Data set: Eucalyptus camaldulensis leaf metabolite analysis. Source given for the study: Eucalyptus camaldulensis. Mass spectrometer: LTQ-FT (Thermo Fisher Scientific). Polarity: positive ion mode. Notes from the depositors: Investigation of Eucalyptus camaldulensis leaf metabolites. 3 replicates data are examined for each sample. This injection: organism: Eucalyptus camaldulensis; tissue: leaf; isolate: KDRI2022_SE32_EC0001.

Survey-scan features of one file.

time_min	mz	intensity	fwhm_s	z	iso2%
6.26	543.113	3.4e4	10	-	-
6.26	380.032	2.8e4	38	-	-
6.26	263.574	2.7e4	10	-	-
6.26	461.150	1.9e4	10	-	-
6.26	249.206	1.7e4	26	-	-
6.26	263.582	1.4e4	6	-	-
6.26	603.154	1.3e4	10	-	-
6.26	617.169	1.1e4	18	-	-
6.30	847.294	6.4e4	8	-	-
6.30	343.124	6.1e4	6	1	-
6.30	681.220	6.1e4	8	-	-
6.30	1031.259	5.5e4	8	1	-
6.30	1031.302	5.0e4	8	-	-
6.30	261.102	3.3e4	8	-	-
6.30	1009.347	2.8e4	8	-	-
6.30	543.125	2.3e4	10	-	-
6.30	650.223	1.8e4	12	-	-
6.30	343.116	1.7e4	15	-	-
6.30	311.995	1.5e4	9	-	-
6.30	847.246	1.1e4	9	-	-
6.33	869.276	6.8e4	9	1	-
6.33	381.078	4.7e4	9	-	-
6.33	864.271	2.8e4	5	-	-
6.33	864.302	2.4e4	5	-	-
6.33	869.258	2.2e4	5	-	-
6.33	847.277	2.2e4	7	-	-
6.33	869.226	2.1e4	7	-	-
6.33	366.107	1.5e4	11	-	-
6.36	343.124	6.7e4	9	1	-
6.36	1206.437	4.9e4	8	1	-
6.36	519.160	3.6e4	7	-	-
6.36	490.177	2.9e4	10	-	-
6.36	1211.392	2.3e4	5	-	-
6.39	523.187	2.5e4	15	-	-
6.39	1189.407	1.9e4	7	-	-
6.41	325.106	5.7e4	11	-	-
6.41	487.166	5.1e4	15	-	-
6.41	649.219	4.4e4	13	-	-
6.41	342.140	4.2e4	6	-	-
6.41	381.070	3.5e4	17	1	-
